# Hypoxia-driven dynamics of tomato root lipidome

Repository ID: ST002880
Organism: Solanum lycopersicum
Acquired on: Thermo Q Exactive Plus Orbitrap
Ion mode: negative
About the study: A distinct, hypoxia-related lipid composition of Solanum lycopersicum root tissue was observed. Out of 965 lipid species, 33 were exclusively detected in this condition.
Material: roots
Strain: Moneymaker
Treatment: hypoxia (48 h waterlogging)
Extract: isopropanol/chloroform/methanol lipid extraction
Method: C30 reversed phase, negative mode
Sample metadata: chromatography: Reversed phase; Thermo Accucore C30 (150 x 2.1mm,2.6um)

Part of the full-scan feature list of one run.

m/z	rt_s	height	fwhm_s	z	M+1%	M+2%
411.148	72	1.2e5	14	-	-	-
227.165	72	8.4e4	11	-	-	-
552.076	72	8.3e4	10	-	-	-
194.082	73	4.4e5	13	-	-	-
333.136	73	3.7e5	5	-	-	-
661.324	73	2.8e5	5	-	-	-
414.076	73	2.6e5	6	-	-	-
296.032	73	2.6e5	11	-	-	-
349.109	73	2.3e5	5	-	-	-
271.192	73	1.8e5	18	-	-	-
382.239	73	1.8e5	6	-	-	-
539.312	73	1.6e5	6	-	-	-
339.233	73	1.5e5	24	-	-	-
293.870	73	1.5e5	30	-	-	-
575.363	73	1.4e5	11	-	-	-
154.062	73	1.1e5	8	-	-	-
239.165	73	1.0e5	14	-	-	-
341.233	73	8.1e4	13	-	-	-
447.275	75	3.1e5	10	-	-	-
249.149	75	2.1e5	22	-	-	-
473.291	75	1.9e5	6	-	-	-
172.829	75	1.7e5	10	-	-	-
243.033	75	1.0e5	10	-	-	-
165.836	75	8.8e4	11	-	-	-
359.223	77	5.0e5	13	-	-	-
215.084	77	2.6e5	6	-	-	-
397.196	77	1.7e5	18	-	-	-
215.165	77	1.5e5	29	-	-	-
349.993	77	9.6e4	10	-	-	-
217.081	77	8.4e4	13	-	-	-
456.146	77	5.8e4	14	-	-	-
355.213	78	2.5e5	32	-	-	-
405.276	78	8.2e4	6	-	-	-
146.922	80	3.6e5	373	-	-	-
112.980	80	1.2e5	8	-	-	-
293.140	80	7.8e4	18	-	-	-
279.033	80	7.1e4	11	-	-	-
688.370	81	1.2e5	8	-	-	-
661.323	83	3.4e5	16	1	39	-
430.164	83	3.3e5	11	-	-	-
540.118	83	2.0e5	24	-	-	-
432.161	83	1.2e5	6	-	-	-
350.992	83	7.8e4	13	-	-	-
251.110	83	6.1e4	13	-	-	-
661.347	85	3.2e5	16	-	-	-
293.101	85	1.7e5	14	-	-	-
112.988	85	1.3e5	32	-	-	-
352.993	85	9.5e4	13	-	-	-
552.175	85	7.8e4	18	-	-	-
112.980	86	1.2e5	40	-	-	-
396.174	88	1.3e5	16	-	-	-
256.164	88	8.4e4	18	-	-	-
195.924	88	5.2e4	62	-	-	-
267.153	89	4.9e5	14	1	17	-
454.130	89	1.5e5	16	1	29	-
409.133	89	1.5e5	21	-	-	-
754.402	89	1.2e5	13	-	-	-
116.034	89	1.0e5	104	-	-	-
335.150	89	9.8e4	6	-	-	-
539.313	89	7.9e4	18	-	-	-
253.181	89	7.4e4	21	-	-	-
524.048	89	7.1e4	19	-	-	-
299.776	89	6.8e4	24	-	-	-
350.047	89	5.8e4	11	-	-	-
423.200	89	5.5e4	16	-	-	-
443.201	89	5.1e4	19	-	-	-
302.046	91	5.0e5	14	1	14	-
365.073	91	4.4e5	10	-	-	-
531.303	91	4.0e5	10	-	-	-
239.067	91	1.8e5	22	-	-	-
265.292	91	1.1e5	14	-	-	-
258.057	91	9.9e4	14	-	-	-
211.170	91	7.6e4	16	-	-	-
207.175	91	6.8e4	18	-	-	-
112.998	91	6.7e4	26	-	-	-
371.244	91	5.4e4	10	-	-	-
217.853	93	1.6e5	105	-	-	-
286.051	93	1.1e5	10	-	-	-
325.239	93	7.6e4	29	-	-	-
401.881	93	7.2e4	10	-	-	-
405.213	93	5.9e4	16	-	-	-
242.176	93	5.9e4	56	-	-	-
391.260	93	5.3e4	21	-	-	-
287.904	94	8.9e4	22	-	-	-
418.876	94	7.9e4	29	-	-	-
540.316	94	5.2e4	10	-	-	-
115.916	96	1.5e5	10	-	-	-
112.981	96	1.1e5	21	-	-	-
431.167	96	9.2e4	13	-	-	-
173.925	97	4.7e5	14	-	-	-
163.896	97	8.6e4	22	-	-	-
457.183	97	7.8e4	11	-	-	-
396.088	97	7.4e4	16	-	-	-
131.914	99	4.7e5	86	-	-	-
190.928	99	4.6e5	6	-	-	-
231.931	99	3.9e5	14	-	-	-
235.926	99	3.5e5	255	-	-	-
101.940	99	3.1e5	161	-	-	-
257.908	99	2.6e5	10	-	-	-
190.920	99	1.7e5	159	-	-	-
